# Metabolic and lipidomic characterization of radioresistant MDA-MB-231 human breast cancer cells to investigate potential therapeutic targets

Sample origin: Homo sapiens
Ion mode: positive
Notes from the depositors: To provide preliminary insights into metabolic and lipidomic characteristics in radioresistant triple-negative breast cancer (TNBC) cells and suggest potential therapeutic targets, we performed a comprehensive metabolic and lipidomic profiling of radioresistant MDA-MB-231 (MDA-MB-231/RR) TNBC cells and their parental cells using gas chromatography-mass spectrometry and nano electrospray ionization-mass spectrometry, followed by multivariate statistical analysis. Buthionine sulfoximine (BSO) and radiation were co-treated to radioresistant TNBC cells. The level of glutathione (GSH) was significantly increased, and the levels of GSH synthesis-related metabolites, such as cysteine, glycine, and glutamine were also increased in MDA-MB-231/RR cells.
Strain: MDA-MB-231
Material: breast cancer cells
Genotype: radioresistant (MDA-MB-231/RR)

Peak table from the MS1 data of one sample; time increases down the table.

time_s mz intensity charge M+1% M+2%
1 600.1 1.8e4 - - -
1 1054.0 1.6e4 - - -
1 782.7 3.2e4 - - -
1 780.7 1.6e4 - - -
1 844.1 1.7e4 - - -
1 810.8 2.2e4 - - -
1 594.0 2.0e4 - - -
1 1040.8 1.8e4 - - -
1 1037.0 2.3e4 - - -
1 824.8 2.1e4 - - -
1 1055.5 2.0e4 - - -
1 1043.5 2.0e4 - - -
1 813.8 1.8e4 - - -
1 987.3 1.7e4 - - -
1 772.8 1.6e4 - - -
1 504.4 2.2e4 - - -
1 692.6 2.1e4 - - -
1 776.1 2.0e4 - - -
1 986.9 2.0e4 1 83 -
1 1038.5 1.9e4 - - -
2 598.7 2.0e4 1 53 -
2 810.2 2.0e4 - - -
2 626.2 1.9e4 - - -
2 750.3 1.9e4 - - -
2 832.0 1.8e4 - - -
2 613.9 1.7e4 - - -
2 763.5 1.7e4 - - -
2 508.9 1.6e4 - - -
2 813.5 1.8e4 - - -
2 778.0 1.8e4 - - -
2 773.6 1.7e4 - - -
2 747.2 2.0e4 - - -
2 793.5 1.8e4 - - -
2 827.8 1.7e4 - - -
2 830.9 1.7e4 - - -
2 1008.9 3.2e4 - - -
2 985.3 2.6e4 - - -
2 707.0 2.1e4 - - -
2 806.4 1.9e4 1 72 -
2 623.2 1.8e4 - - -
2 1103.9 1.8e4 - - -
2 608.7 2.9e4 - - -
2 895.6 2.5e4 - - -
2 850.3 1.7e4 - - -
2 794.5 2.0e4 - - -
2 685.9 1.7e4 - - -
2 758.0 2.6e4 - - -
2 720.9 2.1e4 - - -
2 828.5 1.8e4 1 75 -
2 1019.2 1.8e4 - - -
2 767.9 1.8e4 - - -
2 817.9 2.6e4 - - -
2 734.2 1.8e4 - - -
3 776.6 2.2e4 - - -
3 624.3 2.1e4 - - -
3 686.9 1.9e4 - - -
3 564.1 1.7e4 - - -
3 625.7 1.7e4 - - -
3 591.0 1.7e4 - - -
3 702.4 1.7e4 - - -
3 721.3 2.6e4 - - -
3 775.5 2.3e4 - - -
3 831.5 1.7e4 - - -
3 784.2 2.7e4 - - -
3 825.2 2.0e4 - - -
3 623.8 1.8e4 - - -
3 759.7 3.0e4 - - -
3 594.9 2.9e4 - - -
3 467.1 1.7e4 - - -
3 785.6 3.1e4 - - -
3 840.4 1.9e4 - - -
3 780.3 1.9e4 - - -
3 756.6 1.7e4 - - -
3 578.0 2.0e4 - - -
3 1008.5 2.1e4 - - -
3 774.1 1.9e4 - - -
3 1063.1 1.7e4 - - -
3 808.3 2.8e4 - - -
3 1036.9 1.9e4 - - -
3 522.2 1.8e4 - - -
4 782.8 2.8e4 - - -
4 985.3 2.2e4 - - -
4 730.4 2.0e4 - - -
4 584.6 1.7e4 - - -
4 821.1 2.1e4 - - -
4 685.1 1.7e4 - - -
4 824.4 2.0e4 - - -
4 943.9 1.8e4 - - -
4 625.4 1.7e4 - - -
4 812.9 1.7e4 - - -
4 831.2 2.3e4 - - -
4 563.4 2.0e4 - - -
4 744.3 1.9e4 - - -
4 749.3 1.8e4 - - -
4 782.5 3.2e4 - - -
4 797.1 1.8e4 - - -
4 576.5 2.8e4 - - -
4 1056.6 1.8e4 - - -
4 705.4 1.7e4 - - -
5 822.7 2.2e4 - - -
5 1040.3 2.1e4 - - -
5 766.3 2.0e4 1 59 -
5 628.9 1.7e4 - - -
5 622.7 1.7e4 - - -
5 814.8 2.6e4 - - -
5 792.2 2.2e4 - - -
5 533.1 1.7e4 - - -
5 895.9 2.6e4 - - -
5 612.8 2.0e4 - - -
5 576.0 2.0e4 - - -
5 521.8 1.9e4 - - -
5 684.0 2.2e4 - - -
5 719.4 2.1e4 - - -
5 613.1 2.3e4 - - -
5 744.5 2.2e4 1 55 -
5 730.5 1.9e4 - - -
5 623.0 2.5e4 - - -
5 612.0 2.3e4 - - -
5 832.0 2.2e4 - - -
5 640.0 2.1e4 - - -
5 1008.2 1.9e4 - - -
5 1072.1 1.8e4 - - -
5 640.2 1.7e4 - - -
5 616.9 1.6e4 - - -
5 585.4 2.5e4 - - -
5 772.9 2.5e4 - - -
5 614.7 2.3e4 1 59 -
5 593.1 2.2e4 - - -
5 626.4 2.2e4 1 55 -
5 563.5 2.0e4 - - -
5 1039.6 1.9e4 - - -
5 1034.3 1.9e4 - - -
5 770.4 1.9e4 - - -
5 624.2 1.9e4 - - -
5 795.5 1.8e4 - - -
5 1037.5 1.8e4 - - -
5 590.7 1.8e4 - - -
5 1169.1 1.8e4 - - -
6 718.7 1.8e4 - - -
6 590.3 1.8e4 - - -
6 1042.9 1.7e4 - - -
6 830.4 1.7e4 - - -
6 608.3 2.4e4 - - -
6 576.2 2.3e4 - - -
6 768.7 2.2e4 - - -
6 774.9 2.2e4 - - -
6 640.9 2.2e4 - - -
6 719.7 2.0e4 - - -
6 825.9 1.9e4 - - -
6 846.4 1.6e4 - - -
6 720.6 3.1e4 - - -
6 706.5 2.5e4 1 67 -
6 537.4 1.9e4 - - -
6 894.9 1.9e4 - - -
6 773.7 1.7e4 - - -
6 825.4 1.7e4 - - -
6 734.6 3.2e4 - - -
6 818.1 3.0e4 - - -
6 703.4 2.4e4 - - -
6 733.2 2.4e4 - - -
6 607.4 2.3e4 - - -
6 1036.3 2.0e4 - - -
6 598.8 1.8e4 - - -
6 1039.2 1.7e4 - - -
6 638.9 1.7e4 - - -
6 1033.0 1.6e4 1 95 -
6 1124.4 1.6e4 - - -
6 815.8 2.6e4 - - -
6 522.5 2.2e4 - - -
6 611.8 2.2e4 - - -
6 1044.4 1.9e4 - - -
6 797.1 1.7e4 - - -
6 1039.4 1.7e4 - - -
6 752.4 1.7e4 - - -
6 610.3 3.2e4 - - -
6 826.4 1.6e4 1 76 -
6 1036.3 2.7e4 - - -
6 594.1 2.4e4 - - -
6 615.1 2.1e4 - - -
6 833.3 2.0e4 - - -
6 598.1 2.0e4 - - -
6 1019.6 1.8e4 - - -
6 687.3 1.7e4 - - -
6 796.3 1.7e4 - - -
6 620.4 1.7e4 - - -
6 1055.9 1.7e4 - - -
6 820.3 3.1e4 - - -
6 532.2 3.0e4 - - -
6 805.9 2.0e4 - - -
6 848.3 1.7e4 - - -
7 796.5 2.3e4 - - -
7 703.5 2.0e4 - - -
7 841.2 1.7e4 - - -
7 625.1 2.1e4 - - -
7 812.5 1.9e4 1 66 -
7 922.5 1.8e4 - - -
7 822.2 1.8e4 - - -
7 749.4 1.7e4 - - -
7 825.0 2.5e4 - - -
7 769.4 1.9e4 - - -
7 590.9 1.7e4 - - -
7 613.4 1.6e4 - - -
7 785.6 3.1e4 - - -
7 746.5 3.1e4 - - -
7 718.4 2.8e4 - - -
7 986.4 2.5e4 - - -
7 810.4 2.5e4 - - -
7 641.6 2.2e4 - - -
7 592.3 1.7e4 - - -
7 685.0 2.1e4 - - -
7 1056.4 1.9e4 - - -
7 564.2 1.8e4 - - -
7 795.4 1.8e4 - - -
7 627.2 2.1e4 - - -
7 616.7 2.0e4 - - -
7 638.9 1.9e4 - - -
7 640.9 1.8e4 - - -
7 1036.4 2.7e4 - - -
7 822.8 2.3e4 - - -
7 824.5 2.0e4 - - -
7 815.7 1.9e4 - - -
7 1070.8 1.9e4 - - -
7 627.8 1.8e4 - - -
7 721.4 2.3e4 - - -
7 748.4 2.1e4 - - -
7 537.0 1.8e4 - - -
7 850.6 1.7e4 - - -
8 563.1 3.1e4 - - -
8 592.5 2.7e4 - - -
8 797.0 2.0e4 - - -
8 630.9 1.9e4 - - -
8 838.9 1.8e4 - - -
8 825.9 1.7e4 - - -
8 808.5 3.1e4 - - -
8 744.6 2.4e4 - - -
8 1057.4 1.7e4 - - -
8 643.2 1.7e4 - - -
8 769.6 1.7e4 - - -
8 835.6 1.7e4 - - -
8 746.1 2.8e4 1 65 -
8 776.3 2.2e4 1 68 -
8 766.3 2.1e4 - - -
8 622.5 1.9e4 - - -
8 810.5 2.8e4 1 57 -
8 816.7 2.6e4 - - -
8 1033.4 2.2e4 - - -
8 730.5 1.9e4 - - -
8 778.2 1.8e4 - - -
8 625.9 1.8e4 - - -
8 756.5 1.7e4 - - -
8 798.3 1.7e4 - - -
8 820.0 3.2e4 - - -
8 610.9 3.0e4 - - -
8 641.2 2.2e4 - - -
8 1055.4 1.9e4 - - -
8 1156.2 1.8e4 - - -
8 748.5 1.7e4 - - -
8 584.8 1.7e4 - - -
8 532.1 3.2e4 - - -
8 768.4 2.7e4 - - -
8 782.6 2.7e4 - - -
8 1036.5 2.5e4 - - -
8 1037.1 2.4e4 - - -
8 719.9 2.3e4 - - -
8 504.6 2.1e4 - - -
8 772.6 2.1e4 1 74 -
8 790.1 2.0e4 - - -
8 533.3 1.8e4 - - -
8 1168.0 1.8e4 - - -
8 596.0 1.7e4 - - -
8 704.3 2.2e4 - - -
8 1086.0 1.8e4 - - -
8 1044.5 1.7e4 - - -
8 813.3 1.6e4 - - -
8 578.7 3.0e4 1 60 -
8 608.8 2.7e4 - - -
8 820.7 2.6e4 - - -
8 718.6 2.3e4 - - -
8 1043.9 2.3e4 - - -
8 808.7 2.2e4 - - -
8 593.7 2.2e4 - - -
8 832.3 1.9e4 - - -
9 744.4 2.5e4 - - -
9 794.6 2.3e4 - - -
9 606.9 2.0e4 - - -
9 792.3 2.0e4 1 69 -
9 830.5 1.7e4 - - -
9 607.4 1.6e4 - - -
9 612.8 2.1e4 - - -
9 794.5 2.0e4 - - -
9 1033.7 1.8e4 - - -
9 733.9 2.7e4 - - -
9 608.0 2.6e4 - - -
9 833.2 2.5e4 - - -
9 754.5 2.0e4 - - -
9 580.0 1.7e4 - - -
9 1035.7 2.0e4 - - -
9 764.4 1.8e4 - - -
9 624.5 1.7e4 - - -
9 773.4 1.7e4 - - -
9 816.5 3.1e4 - - -
9 834.1 3.0e4 1 59 -
9 809.5 2.4e4 - - -
9 834.9 2.1e4 - - -
9 1033.9 2.1e4 - - -
9 896.6 1.8e4 - - -
9 1169.2 1.7e4 - - -
9 1026.7 1.7e4 - - -
9 1028.8 1.7e4 - - -
9 1072.5 1.7e4 - - -
9 828.9 1.7e4 - - -
9 592.6 2.8e4 - - -
9 799.9 2.3e4 - - -
9 985.0 2.0e4 - - -
9 537.1 1.7e4 - - -
9 592.8 3.1e4 - - -
9 639.8 2.3e4 1 62 -
9 522.8 2.3e4 - - -
9 790.7 2.3e4 - - -
9 596.0 1.7e4 - - -
9 613.4 1.7e4 - - -
9 563.2 2.9e4 - - -
9 594.3 2.6e4 - - -
9 721.4 2.0e4 - - -
9 772.5 1.9e4 - - -
9 1040.0 1.6e4 - - -
9 849.6 1.6e4 - - -
10 611.0 3.3e4 1 55 -
10 768.4 3.2e4 1 44 -
10 817.0 3.0e4 - - -
10 564.2 2.2e4 - - -
10 780.2 2.0e4 - - -
10 796.0 1.9e4 - - -
10 895.7 3.1e4 - - -
10 774.6 2.6e4 - - -
10 1046.2 1.8e4 - - -
10 812.4 3.0e4 1 60 -
10 592.5 2.4e4 - - -
10 1169.3 1.6e4 - - -
10 762.5 3.1e4 - - -
10 985.6 2.4e4 1 56 -
10 624.9 2.0e4 - - -
10 780.3 2.0e4 - - -
10 814.3 2.2e4 - - -
10 577.8 2.2e4 - - -
10 797.9 2.0e4 - - -
10 809.1 1.8e4 - - -
10 1042.1 1.8e4 1 98 -
10 616.5 1.8e4 - - -
10 829.5 1.7e4 - - -
10 677.1 1.7e4 - - -
10 1037.3 1.7e4 - - -
10 735.5 1.7e4 - - -
10 508.7 2.7e4 - - -
10 591.9 1.8e4 - - -
10 833.2 2.5e4 1 83 -
10 531.8 2.1e4 - - -
10 817.8 2.0e4 - - -
10 608.3 1.8e4 - - -
10 752.3 1.8e4 - - -
10 772.7 1.7e4 - - -
10 732.0 3.0e4 1 63 -
10 823.1 2.4e4 - - -
10 822.1 1.9e4 - - -
10 772.9 1.7e4 - - -
11 746.7 3.2e4 - - -
11 1034.4 2.0e4 - - -
11 564.4 2.0e4 - - -
11 986.2 1.9e4 - - -
11 813.4 1.7e4 - - -
11 770.5 1.6e4 1 75 -
11 790.2 2.5e4 - - -
11 805.3 2.2e4 - - -
11 615.0 2.0e4 - - -
11 778.4 1.8e4 - - -
11 943.9 1.6e4 - - -
11 798.7 2.2e4 - - -
11 626.4 1.8e4 - - -
11 1038.2 1.7e4 - - -
11 986.6 2.2e4 - - -
11 1014.9 2.0e4 - - -
11 1033.3 1.9e4 - - -
11 1056.0 1.8e4 - - -
11 808.5 2.9e4 1 65 -
11 721.4 2.4e4 1 55 -
11 685.1 2.0e4 - - -
11 820.2 2.9e4 1 60 -
11 612.8 2.4e4 1 51 -
11 805.0 3.2e4 - - -
11 646.6 1.8e4 - - -
11 810.7 2.6e4 - - -
11 718.4 2.4e4 - - -
11 609.4 2.3e4 - - -
11 815.5 2.1e4 - - -
11 812.7 2.1e4 - - -
11 795.6 2.0e4 - - -
11 824.5 1.8e4 - - -
11 591.2 1.7e4 - - -
11 817.3 3.1e4 - - -
11 785.2 2.7e4 - - -
